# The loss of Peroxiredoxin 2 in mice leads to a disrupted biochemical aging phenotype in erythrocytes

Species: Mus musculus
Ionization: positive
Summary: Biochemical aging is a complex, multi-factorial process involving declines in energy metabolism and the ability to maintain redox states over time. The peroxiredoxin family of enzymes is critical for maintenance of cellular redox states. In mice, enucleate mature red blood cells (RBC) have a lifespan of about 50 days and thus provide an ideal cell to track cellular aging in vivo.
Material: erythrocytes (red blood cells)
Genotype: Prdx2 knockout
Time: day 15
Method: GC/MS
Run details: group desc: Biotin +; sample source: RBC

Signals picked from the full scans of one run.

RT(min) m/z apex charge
3.53 97.4 6.6e4 -
3.53 151.1 1.7e5 1
3.54 169.3 1.2e5 -
3.54 186.3 1.1e5 -
3.54 66.3 7.0e4 -
3.55 96.2 1.2e5 -
3.55 67.0 1.0e5 -
3.55 265.1 8.4e4 -
3.55 129.1 2.6e5 -
3.55 53.1 2.1e5 -
3.55 139.6 2.0e5 -
3.55 119.7 1.4e5 -
3.55 83.1 1.4e5 -
3.55 88.2 1.4e5 -
3.55 112.0 1.3e5 -
3.55 154.1 1.3e5 -
3.55 126.1 1.2e5 -
3.55 79.3 1.1e5 -
3.55 153.5 7.2e4 -
3.55 94.4 6.1e4 -
3.56 81.1 9.7e4 -
3.56 63.1 8.6e4 -
3.56 112.4 9.7e4 -
3.57 280.8 1.6e5 -
3.57 194.2 8.2e4 -
3.57 283.2 6.8e4 -
3.57 91.0 1.1e5 -
3.58 204.9 6.3e4 -
3.59 133.0 1.7e5 -
3.59 206.3 1.6e5 -
3.59 282.1 1.2e5 -
3.60 265.1 6.0e4 -
3.60 149.2 9.9e4 -
3.60 66.1 1.3e5 -
3.60 242.2 6.5e4 -
3.61 283.0 5.9e4 -
3.61 190.1 7.4e4 -
3.62 96.1 1.1e5 -
3.62 83.2 8.7e4 -
3.62 119.1 8.6e4 -
3.62 79.0 6.3e4 -
3.62 103.0 6.2e4 -
3.63 120.1 2.1e5 1
3.63 129.3 1.0e5 -
3.63 67.1 8.4e4 -
3.63 91.1 6.4e4 -
3.63 205.7 6.0e4 -
3.64 119.8 1.3e5 -
3.64 101.0 6.7e4 -
3.64 221.2 6.3e4 -
3.65 145.3 1.0e5 -
3.65 149.0 5.8e4 -
3.65 70.0 2.4e5 -
3.65 145.0 1.2e5 -
3.65 84.0 7.6e4 -
3.65 68.2 6.0e4 -
3.66 85.2 1.0e5 -
3.66 120.4 9.4e4 -
3.67 71.1 2.5e5 -
3.67 100.1 2.1e5 -
3.67 173.2 2.1e5 -
3.67 101.1 1.1e5 -
3.67 115.1 9.4e4 -
3.67 98.2 8.5e4 -
3.67 172.1 6.6e4 -
3.67 128.4 1.8e5 -
3.67 102.3 1.1e5 -
3.68 205.8 8.2e4 -
3.68 149.2 7.9e4 -
3.69 52.2 5.9e4 -
3.69 191.1 2.4e5 -
3.69 249.1 2.1e5 1
3.69 209.1 1.7e5 -
3.69 280.4 1.6e5 -
3.69 279.7 1.5e5 -
3.69 251.4 7.7e4 -
3.69 117.9 6.7e4 -
3.69 235.3 6.4e4 -
3.69 117.2 6.3e4 -
3.69 134.1 6.2e4 -
3.69 179.0 5.9e4 -
3.70 193.1 2.3e5 -
3.70 119.2 1.1e5 -
3.70 190.2 1.1e5 -
3.70 205.0 9.0e4 -
3.70 177.1 6.6e4 -
3.70 68.6 1.2e5 -
3.70 104.3 5.9e4 -
3.71 133.1 2.6e5 -
3.71 175.1 1.9e5 -
3.71 206.5 1.8e5 -
3.71 55.1 1.6e5 -
3.71 146.2 1.0e5 -
3.71 218.9 9.4e4 -
3.71 115.0 7.7e4 -
3.72 131.0 1.8e5 -
3.72 205.2 1.8e5 -
3.72 189.1 1.5e5 -
3.72 83.1 1.3e5 -
3.72 132.2 1.2e5 -
